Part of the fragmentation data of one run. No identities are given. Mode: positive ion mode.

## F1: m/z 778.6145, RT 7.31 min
59.0631 [4] / 579.5338 [56] / 720.4711 [2] / 720.5461 [30] / 778.6106 [100]

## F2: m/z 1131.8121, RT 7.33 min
184.0738 [6] / 306.9625 [2] / 601.4929 [1] / 715.4696 [2] / 725.5376 [4] / 726.5131 [4] / 742.5321 [8] / 742.5535 [3] / 743.5397 [1] / 743.5551 [3] / 762.5966 [21] / 762.6514 [3] / 763.6038 [15] / 780.4816 [1] / 784.5797 [19] / 785.5488 [1] / 785.5896 [10] / 800.5372 [3] / 802.5611 [2] / 959.5533 [3] / 1071.5365 [2] / 1071.8184 [1] / 1131.8158 [100]

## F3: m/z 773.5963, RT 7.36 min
184.0761 [10] / 492.3427 [5] / 492.3740 [5] / 725.4962 [33] / 762.5573 [26] / 762.6029 [100] / 762.6382 [28] / 763.5809 [10] / 773.5915 [71]

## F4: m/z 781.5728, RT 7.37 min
492.3114 [3] / 492.3451 [15] / 579.5366 [5] / 743.4548 [13] / 781.5748 [100]

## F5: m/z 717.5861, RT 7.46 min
184.0763 [27] / 357.9841 [1] / 610.2457 [1] / 610.2719 [3] / 700.5022 [1] / 717.5877 [100]

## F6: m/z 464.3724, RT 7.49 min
74.0954 [3] / 74.0990 [22] / 447.1295 [16] / 464.3777 [100]

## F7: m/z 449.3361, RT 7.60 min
59.0635 [21] / 59.0677 [8] / 449.3378 [100]

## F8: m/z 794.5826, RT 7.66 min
132.1392 [35] / 609.5688 [7] / 794.5894 [100]

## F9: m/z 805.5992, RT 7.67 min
143.1193 [5] / 143.1543 [100] / 413.2733 [33] / 414.2708 [43] / 415.2601 [6] / 743.4477 [18] / 745.4677 [13] / 805.6036 [53]

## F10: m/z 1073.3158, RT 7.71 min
281.0456 [6] / 341.0090 [5] / 355.0709 [20] / 371.1028 [24] / 372.1038 [12] / 429.0789 [8] / 429.0950 [3] / 445.1309 [8] / 446.1173 [16] / 1038.2948 [12] / 1073.3302 [100]

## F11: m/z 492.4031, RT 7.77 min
102.1279 [70] / 363.1774 [3] / 419.2220 [14] / 475.3020 [28] / 492.4073 [100]

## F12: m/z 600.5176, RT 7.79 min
89.0628 [5] / 133.0879 [14] / 177.1089 [6] / 177.1228 [3] / 327.2699 [6] / 355.2943 [32] / 383.3201 [48] / 411.3405 [14] / 415.2528 [75] / 439.3807 [51] / 467.4130 [11] / 513.2631 [10] / 600.5204 [100]

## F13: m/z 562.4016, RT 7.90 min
88.1120 [13] / 359.1820 [54] / 482.4125 [31] / 545.3894 [100] / 545.4817 [100]

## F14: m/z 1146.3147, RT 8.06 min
207.0299 [1] / 221.0835 [1] / 223.0727 [1] / 266.9981 [2] / 281.0544 [3] / 341.0201 [4] / 355.0693 [11] / 371.0998 [11] / 429.0885 [10] / 445.1195 [8] / 503.1048 [4] / 519.1330 [1] / 519.1465 [1] / 577.1208 [1] / 1111.2976 [11] / 1146.3246 [100]

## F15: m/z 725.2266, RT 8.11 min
59.0594 [3] / 665.4767 [10] / 725.2223 [100]

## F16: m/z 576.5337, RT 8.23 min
233.1840 [9] / 277.2162 [10] / 559.3664 [96] / 559.3889 [100]

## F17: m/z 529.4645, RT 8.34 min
147.0460 [2] / 165.0472 [9] / 165.0587 [2] / 203.1047 [3] / 221.1114 [14] / 259.1717 [17] / 529.4647 [100]

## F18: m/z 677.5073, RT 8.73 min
579.5312 [34] / 677.5120 [100]

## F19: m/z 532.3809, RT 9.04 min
143.0142 [4] / 329.2112 [34] / 515.4117 [100] / 532.3739 [38]

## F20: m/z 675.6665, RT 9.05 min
360.3548 [18] / 640.6265 [100] / 658.6407 [5] / 675.6703 [19]

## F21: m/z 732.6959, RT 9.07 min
88.1141 [11] / 120.9955 [1] / 133.0839 [3] / 133.1011 [1] / 177.1122 [2] / 193.0240 [1] / 211.0296 [1] / 337.2291 [1] / 547.3280 [14] / 547.3585 [1] / 715.5144 [1] / 715.5370 [1] / 715.6021 [5] / 732.6970 [100]

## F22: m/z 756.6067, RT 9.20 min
100.1128 [1] / 337.2414 [23] / 397.2927 [2] / 416.3132 [2] / 636.5361 [2] / 696.5851 [29] / 756.6061 [100]

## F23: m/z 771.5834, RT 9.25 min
352.2171 [21] / 360.3661 [1] / 431.2735 [4] / 431.2939 [3] / 473.2777 [2] / 640.6299 [15] / 711.5470 [3] / 711.5701 [13] / 753.5799 [6] / 771.5836 [100]

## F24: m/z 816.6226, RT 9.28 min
337.2392 [9] / 397.2998 [3] / 696.5916 [18] / 754.5380 [4] / 754.5607 [5] / 756.5308 [16] / 756.6074 [100] / 757.6307 [3]

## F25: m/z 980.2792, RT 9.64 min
147.0633 [1] / 207.0325 [2] / 221.0839 [3] / 266.9977 [1] / 281.0524 [7] / 291.2326 [1] / 295.1028 [2] / 326.9676 [1] / 341.0179 [4] / 355.0705 [8] / 369.1256 [1] / 400.9834 [1] / 415.0302 [2] / 415.0486 [1] / 429.0895 [12] / 503.1107 [9] / 655.4983 [1] / 963.2444 [1] / 963.2725 [1] / 963.7278 [16] / 980.2808 [100]

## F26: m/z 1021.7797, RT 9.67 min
59.0627 [5] / 914.5001 [1] / 936.6277 [2] / 986.7618 [2] / 1021.7801 [100]

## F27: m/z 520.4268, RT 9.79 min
88.1131 [37] / 235.9274 [30] / 355.0686 [98] / 371.0993 [100]

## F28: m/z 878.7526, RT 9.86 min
266.9980 [8] / 281.0405 [10] / 341.0167 [8] / 355.0696 [23] / 371.1018 [35] / 372.1030 [6] / 445.1299 [3] / 878.7429 [100]

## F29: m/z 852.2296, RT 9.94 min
281.0533 [1] / 282.0516 [1] / 296.0657 [1] / 546.7394 [2] / 547.7596 [23] / 547.7882 [1] / 548.7679 [20] / 549.7682 [5] / 549.7856 [9] / 611.8792 [13] / 612.8707 [3] / 612.8823 [1] / 613.9089 [6] / 764.6112 [3] / 800.6488 [1] / 816.6932 [3] / 852.2299 [100]

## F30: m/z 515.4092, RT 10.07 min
88.1112 [3] / 102.1304 [10] / 115.0210 [3] / 329.2090 [10] / 357.1514 [11] / 437.2194 [6] / 455.2197 [18] / 515.4147 [100]

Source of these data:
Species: Rattus norvegicus
Method: positive mode
Run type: standard
Material: lipid standards
Data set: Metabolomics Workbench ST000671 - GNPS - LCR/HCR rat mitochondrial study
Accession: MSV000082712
